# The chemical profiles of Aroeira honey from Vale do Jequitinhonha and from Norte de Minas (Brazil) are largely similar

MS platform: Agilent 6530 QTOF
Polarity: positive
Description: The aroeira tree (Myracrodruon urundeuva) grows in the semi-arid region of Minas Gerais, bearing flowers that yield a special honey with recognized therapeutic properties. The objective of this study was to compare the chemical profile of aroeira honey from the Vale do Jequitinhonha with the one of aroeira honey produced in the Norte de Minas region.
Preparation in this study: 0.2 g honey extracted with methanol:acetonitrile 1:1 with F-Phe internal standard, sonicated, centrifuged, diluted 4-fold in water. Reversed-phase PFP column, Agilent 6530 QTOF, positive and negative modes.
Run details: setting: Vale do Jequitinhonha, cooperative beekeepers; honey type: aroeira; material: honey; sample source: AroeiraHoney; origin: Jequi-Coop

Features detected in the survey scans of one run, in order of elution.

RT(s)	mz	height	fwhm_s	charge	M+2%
140	152.070	1.8e3	6	-	-
140	122.968	1.4e3	5	-	-
141	413.267	3.4e3	7	1	-
141	138.964	2.9e3	6	-	-
141	131.930	2.5e3	5	-	-
141	391.286	1.7e3	7	-	-
141	923.011	1.6e3	8	-	-
141	241.942	1.6e3	7	-	-
141	100.932	1.3e3	8	-	-
141	301.017	1.8e3	4	-	-
142	265.140	3.4e3	3	-	-
142	280.995	2.9e3	3	-	-
142	249.046	2.5e3	4	-	-
142	445.088	5.0e3	2	-	-
142	169.008	3.0e3	3	-	-
142	404.095	2.3e3	6	-	-
142	124.085	1.7e3	5	-	-
142	415.057	1.6e3	2	-	-
142	339.060	1.4e3	2	-	-
143	198.123	4.2e3	3	-	-
143	348.129	4.0e3	5	-	-
143	497.057	3.5e3	3	-	-
143	437.056	3.0e3	3	-	-
143	279.039	2.9e3	4	-	-
143	316.995	2.5e3	3	-	-
143	218.102	2.5e3	5	-	-
143	247.130	2.3e3	4	-	-
143	368.155	2.1e3	7	-	-
143	314.136	2.0e3	4	-	-
143	388.121	1.8e3	3	-	-
143	307.118	1.8e3	4	-	-
143	419.082	1.8e3	2	-	-
143	144.982	1.3e3	2	-	-
143	140.963	1.3e3	5	-	-
143	229.119	1.3e3	3	-	-
143	239.017	1.1e3	4	-	-
143	428.176	4.7e3	4	-	-
143	244.119	4.5e3	3	-	-
143	241.082	3.8e3	3	-	-
143	272.965	3.5e3	4	-	-
143	187.019	3.3e3	4	-	-
143	337.172	3.2e3	8	-	-
143	124.991	3.0e3	8	-	-
143	252.142	3.0e3	4	-	-
143	232.126	2.6e3	3	-	-
143	508.164	2.5e3	3	-	-
143	174.077	2.4e3	5	-	-
143	458.186	2.4e3	4	-	-
143	414.162	2.3e3	4	-	-
143	201.044	2.3e3	3	-	-
143	428.208	2.3e3	3	-	-
143	114.056	2.1e3	5	-	-
143	453.030	2.1e3	4	-	-
143	111.053	2.1e3	4	-	-
143	140.986	2.0e3	9	-	-
143	412.183	1.9e3	5	-	-
143	332.968	1.9e3	3	-	-
143	488.195	1.9e3	4	-	-
143	288.111	1.9e3	3	-	-
143	170.083	1.8e3	12	-	-
143	171.023	1.7e3	3	-	-
143	398.165	1.7e3	5	-	-
143	410.168	1.5e3	4	-	-
143	189.014	1.3e3	4	-	-
143	129.009	1.1e3	3	-	-
143	241.945	1.1e3	2	-	-
143	102.997	1.1e3	4	-	-
144	234.989	5.0e3	3	-	-
144	250.129	4.7e3	6	-	-
144	216.980	3.9e3	3	-	-
144	325.072	3.8e3	3	-	-
144	102.055	3.8e3	4	-	-
144	229.030	2.9e3	3	-	-
144	126.948	2.8e3	4	-	-
144	290.081	2.5e3	3	-	-
144	110.013	2.4e3	6	-	-
144	198.969	2.4e3	8	-	-
144	150.027	2.3e3	10	-	-
144	220.083	2.3e3	4	-	-
144	152.023	2.2e3	6	-	-
144	147.077	2.1e3	3	-	-
144	449.002	2.1e3	4	-	-
144	185.030	2.0e3	3	-	-
144	190.102	1.9e3	6	-	-
144	202.071	1.8e3	6	-	-
144	126.970	1.5e3	7	-	-
144	169.027	1.5e3	6	-	-
144	156.959	1.3e3	3	-	-
144	277.049	1.3e3	4	-	-
144	212.926	1.2e3	3	-	-
144	230.102	1.2e3	6	-	-
144	426.162	1.2e3	4	-	-
144	470.187	1.1e3	10	-	-
144	207.030	1.1e3	4	-	-
144	486.183	4.7e3	6	-	-
144	263.071	3.1e3	3	-	-
144	205.030	2.5e3	3	-	-
144	220.115	2.2e3	6	-	-
144	405.050	2.1e3	5	-	-
144	268.102	1.8e3	3	-	-
144	172.974	1.6e3	3	-	-
144	396.153	1.5e3	4	-	-
144	349.071	1.5e3	3	-	-
144	126.022	1.4e3	2	-	-
144	597.112	1.3e3	2	-	-
144	275.995	1.3e3	4	-	-
144	112.040	1.2e3	3	-	-
144	101.007	1.1e3	6	-	-
145	337.023	4.7e3	2	-	-
145	547.145	4.5e3	3	-	-
145	355.109	4.2e3	2	-	-
145	363.603	4.1e3	2	-	-
145	739.157	3.6e3	2	-	-
145	261.029	3.4e3	5	-	-
145	308.170	2.8e3	3	-	-
145	433.019	2.7e3	2	-	-
145	183.050	2.4e3	4	-	-
145	305.074	2.2e3	3	-	-
145	172.061	1.9e3	3	-	-
145	192.053	1.5e3	4	-	-
145	495.020	1.5e3	2	-	-
145	567.105	1.4e3	3	-	-
145	274.088	1.4e3	5	-	-
145	439.053	1.2e3	5	-	-
145	283.067	1.2e3	4	-	-
145	279.002	1.1e3	5	-	-
145	776.236	4.2e3	2	-	-
145	704.211	4.1e3	2	-	-
145	295.114	3.4e3	3	-	-
145	270.065	3.3e3	3	-	-
145	729.159	2.7e3	2	-	-
145	272.568	2.4e3	2	-	-
145	525.667	2.3e3	2	2	-
145	516.159	2.2e3	5	-	-
145	264.077	2.1e3	5	-	-
145	290.160	1.8e3	4	-	-
145	695.709	1.6e3	2	-	-
145	784.220	1.5e3	3	-	-
145	871.249	1.2e3	2	-	-
146	161.028	4.5e3	5	-	-
146	132.066	2.8e3	5	-	-
146	174.112	2.2e3	6	-	-
146	649.221	2.5e3	7	-	-
146	857.261	2.4e3	3	2	-
146	198.097	1.2e3	6	-	-
147	192.045	2.7e3	5	-	-
147	487.170	2.1e3	7	-	-
147	161.067	2.1e3	4	-	-
147	938.296	1.1e3	3	-	-
147	102.092	2.8e3	3	-	-
147	492.142	1.7e3	6	-	-
148	282.073	3.4e3	7	-	-
148	176.092	2.7e3	4	-	-
148	173.029	2.4e3	7	-	-
148	130.086	2.3e3	8	-	-
148	345.058	1.4e3	4	-	-
148	651.154	1.1e3	4	-	-
148	243.018	1.1e3	6	-	-
148	266.124	4.2e3	9	-	-
148	515.144	4.1e3	3	2	-
148	489.101	3.9e3	4	-	-
148	311.075	3.4e3	4	-	-
148	129.053	3.3e3	7	-	-
148	256.082	3.3e3	6	-	-
148	282.077	2.6e3	7	-	-
148	469.169	2.3e3	5	-	-
148	117.055	2.2e3	12	-	-
148	152.986	1.8e3	5	-	-
148	677.198	1.8e3	5	-	-
148	213.080	1.8e3	7	-	-
148	259.038	1.6e3	6	-	-
148	159.077	1.5e3	6	-	-
148	577.107	1.4e3	5	-	-
149	153.055	4.8e3	5	-	-
149	107.050	4.4e3	6	-	-
149	195.065	3.9e3	6	-	-
149	155.027	3.9e3	6	-	-
149	161.061	3.8e3	5	-	-
149	146.023	3.5e3	5	-	-
149	263.062	3.3e3	6	-	-
149	137.022	3.0e3	6	-	-
149	182.997	2.9e3	5	-	-
149	121.064	2.8e3	5	-	-
149	686.198	2.5e3	5	2	-
149	630.224	2.1e3	5	-	-
149	226.078	1.9e3	3	-	-
149	425.113	1.9e3	4	-	-
149	179.033	1.7e3	5	-	-
149	605.677	1.7e3	6	2	-
149	650.245	1.7e3	3	-	-
149	261.098	1.6e3	3	-	-
149	371.085	1.5e3	3	-	-
149	920.282	1.5e3	8	-	-
149	111.008	1.4e3	3	-	-
149	811.269	1.4e3	6	-	-
149	238.071	1.4e3	4	-	-
149	450.160	1.3e3	3	-	-
149	455.117	1.3e3	4	-	-
149	169.050	5.0e3	8	-	-
149	247.082	4.9e3	6	-	-
